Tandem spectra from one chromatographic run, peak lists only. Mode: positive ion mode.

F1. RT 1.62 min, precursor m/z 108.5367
87.004 999
99.014 254
99.948 372

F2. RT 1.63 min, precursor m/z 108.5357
87.000 999
96.007 457
99.948 132
100.134 253

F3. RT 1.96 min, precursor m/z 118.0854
99.046 68
107.016 79
118.086 999

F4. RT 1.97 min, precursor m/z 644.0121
227.004 79
241.080 91
287.949 61
322.845 124
327.136 64
410.902 70
439.943 64
459.074 54
462.001 58
484.939 70
500.982 97
503.015 61
510.850 45
542.770 48
542.926 67
553.854 79
558.733 51
586.852 61
597.541 115
599.299 51
602.015 94
623.030 45
627.974 103
629.871 58
641.009 103
641.516 45
642.143 48
644.015 999

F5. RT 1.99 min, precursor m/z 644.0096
185.043 42
295.914 63
316.016 97
337.106 50
342.905 84
344.930 60
354.032 60
374.877 42
402.002 50
405.023 58
445.901 47
451.447 58
482.810 52
530.316 50
542.851 39
545.182 37
549.879 76
555.014 45
584.736 87
592.917 71
608.870 47
610.851 52
625.810 55
637.966 52
640.995 123
641.508 84
642.418 45
644.012 999

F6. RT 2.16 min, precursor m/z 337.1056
177.015 111
178.889 85
183.001 85
189.007 92
219.014 81
249.009 65
253.098 115
253.928 111
279.314 123
323.943 173
331.219 54
337.105 999

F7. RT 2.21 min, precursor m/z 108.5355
87.008 702
96.010 999
99.942 296

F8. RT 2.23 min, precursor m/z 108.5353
87.003 999
96.012 544
97.019 366
105.010 278
106.993 122

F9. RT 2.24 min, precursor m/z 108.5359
78.006 337
87.003 699
87.065 162
95.010 999
96.009 799

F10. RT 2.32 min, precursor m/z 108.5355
87.005 999
96.010 241
98.010 385
100.021 421
105.014 349
106.032 325

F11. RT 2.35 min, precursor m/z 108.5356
87.004 999
96.006 273
98.016 193
98.941 93
100.022 133
105.012 346

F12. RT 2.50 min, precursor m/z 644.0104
204.133 42
283.021 71
320.912 48
326.808 53
364.042 32
374.966 71
418.960 74
420.936 55
433.005 74
436.844 42
455.984 32
491.930 55
495.189 42
508.940 53
529.871 50
538.880 50
540.003 45
542.021 85
554.738 50
566.884 77
597.159 74
602.023 100
603.011 37
622.018 45
625.049 85
644.016 999

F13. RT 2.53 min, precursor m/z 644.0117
201.108 43
221.944 97
341.976 59
346.945 49
367.878 46
418.920 61
420.031 51
425.856 56
430.893 89
450.977 77
472.780 38
486.232 33
500.208 38
510.051 66
516.981 64
518.235 36
522.017 59
524.995 59
528.430 59
534.322 61
551.814 69
571.472 56
586.050 54
602.027 87
622.027 46
641.018 161
641.512 43
644.013 999

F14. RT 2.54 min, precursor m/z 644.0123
149.070 70
302.155 111
304.934 77
319.948 100
342.880 74
352.997 59
358.086 96
378.967 88
397.952 63
408.864 85
433.147 63
458.875 118
468.912 81
508.884 74
509.906 133
533.086 107
542.012 111
542.384 77
551.947 63
555.351 92
568.799 81
568.859 103
602.024 63
603.195 63
607.957 85
640.959 77
641.500 114
644.009 999

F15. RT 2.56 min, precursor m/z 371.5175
141.067 302
173.012 358
208.827 339
232.959 528
243.935 471
247.050 283
247.939 283
286.949 396
288.696 528
303.909 452
304.092 547
317.873 509
321.845 358
326.969 264
335.033 452
335.074 396
335.824 584
342.974 302
348.010 471
349.003 434
353.920 415
355.063 434
358.014 659
359.242 415
359.993 999

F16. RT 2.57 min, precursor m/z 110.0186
77.998 298
87.005 999
88.022 337
95.886 389
96.008 726
98.014 402
106.033 272

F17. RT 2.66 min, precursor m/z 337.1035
130.998 54
132.888 49
173.016 57
176.930 87
192.945 60
197.085 89
219.018 49
223.125 100
238.911 73
250.941 73
258.964 79
268.916 41
270.923 62
277.134 49
286.058 43
292.001 32
316.945 57
321.221 46
322.994 68
331.231 54
337.104 999

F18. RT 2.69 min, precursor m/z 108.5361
86.011 627
87.003 767
90.909 720
95.013 581
96.009 999
97.034 697

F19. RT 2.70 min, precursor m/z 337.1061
193.139 71
217.001 60
236.941 51
283.004 63
288.111 51
299.164 94
307.147 66
310.953 51
316.883 54
317.007 77
319.864 57
325.962 46
337.108 999

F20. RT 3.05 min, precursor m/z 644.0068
167.031 75
169.208 39
250.035 75
283.024 45
292.828 90
306.958 57
319.016 69
320.989 63
351.872 57
354.899 63
360.904 81
389.854 69
418.821 51
422.442 105
435.034 42
464.871 54
467.025 48
474.837 45
486.267 72
487.927 57
500.893 96
532.816 57
581.483 81
602.019 150
606.076 57
625.523 51
640.998 45
644.010 999

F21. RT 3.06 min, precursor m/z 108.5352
96.008 108
97.990 64
98.511 999

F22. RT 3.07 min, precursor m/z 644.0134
152.937 92
244.916 106
307.888 116
338.678 125
363.059 97
368.901 106
406.865 97
411.980 143
456.885 134
461.435 180
470.734 111
472.772 106
483.474 102
488.801 134
501.406 106
520.563 148
545.069 120
548.005 106
571.540 143
576.407 92
582.798 102
602.029 143
605.906 120
609.403 125
625.099 236
641.508 97
642.007 120
644.009 999

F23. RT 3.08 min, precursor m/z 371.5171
106.065 400
147.111 480
149.060 460
167.143 639
167.934 460
176.903 599
228.928 420
248.910 420
263.035 460
269.093 579
270.985 420
271.929 579
274.992 460
309.938 420
314.874 579
320.015 500
337.999 559
342.935 719
348.003 979
348.363 619
348.850 659
349.005 519
351.004 759
351.217 679
358.009 999
359.242 420
359.984 719
362.426 420

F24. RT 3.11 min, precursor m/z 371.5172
164.116 634
188.960 585
202.924 536
204.995 512
215.176 536
236.961 560
238.958 975
274.939 512
277.149 585
285.945 707
286.987 512
294.895 609
298.956 560
305.988 609
306.948 536
318.656 779
323.653 804
328.707 877
343.996 536
348.694 682
348.740 731
348.920 634
350.762 901
353.165 609
357.980 512
360.002 804
362.996 634
369.365 999

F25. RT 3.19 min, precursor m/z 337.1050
98.105 125
142.999 173
150.060 91
169.050 52
176.068 112
197.928 91
214.876 91
219.010 138
222.951 69
233.155 91
239.034 78
245.102 56
249.027 104
261.039 108
267.036 87
277.017 143
283.087 117
285.328 121
294.959 160
314.002 138
319.291 91
332.926 74
333.163 69
334.984 95
337.104 999

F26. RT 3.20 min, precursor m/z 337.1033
128.986 68
133.092 59
171.002 41
203.105 112
215.988 56
235.048 47
243.934 139
250.941 38
266.069 50
275.001 41
282.100 92
283.998 35
291.058 53
293.018 86
293.902 44
295.949 68
300.998 92
316.932 59
318.910 121
335.166 59
337.107 999

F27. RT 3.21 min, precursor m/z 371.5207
132.885 591
138.990 530
184.861 428
187.863 673
194.928 449
198.156 591
199.887 469
204.960 449
207.980 326
219.017 652
241.075 693
243.939 387
247.003 387
251.158 693
282.933 428
291.983 367
292.927 265
295.933 550
305.994 326
310.936 469
319.915 530
340.177 510
348.785 530
349.020 999
349.988 449
352.022 367
367.027 449
368.963 306

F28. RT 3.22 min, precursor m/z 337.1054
166.930 82
195.012 63
202.103 89
216.968 82
219.016 96
221.112 79
237.089 132
261.088 66
264.893 56
264.929 79
266.078 56
286.055 76
288.919 79
294.967 76
305.900 92
313.209 59
333.972 43
337.107 999

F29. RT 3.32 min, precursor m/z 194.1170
80.947 90
116.000 106
136.048 127
149.017 123
149.936 127
152.964 78
153.000 57
159.023 86
165.002 70
170.973 135
171.035 151
172.982 139
174.981 53
178.989 102
194.116 999

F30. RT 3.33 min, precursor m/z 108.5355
87.004 176
97.514 233
98.511 999
99.015 87

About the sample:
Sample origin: Homo sapiens
Instrument: maXis
Sample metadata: blank injection
Study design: Longitudinal sputum samples from six adults with cystic fibrosis were collected over about a year through stable periods, exacerbations and antibiotic treatment. The study examines how the microbiome and metabolome change over time and across disease states.
Extract: ethyl acetate and methanol
Method: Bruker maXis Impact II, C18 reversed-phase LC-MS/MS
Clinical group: cystic fibrosis
Material: sputum
Study: Longitudinal CF Sputum Samples
Tags: Cystic Fibrosis
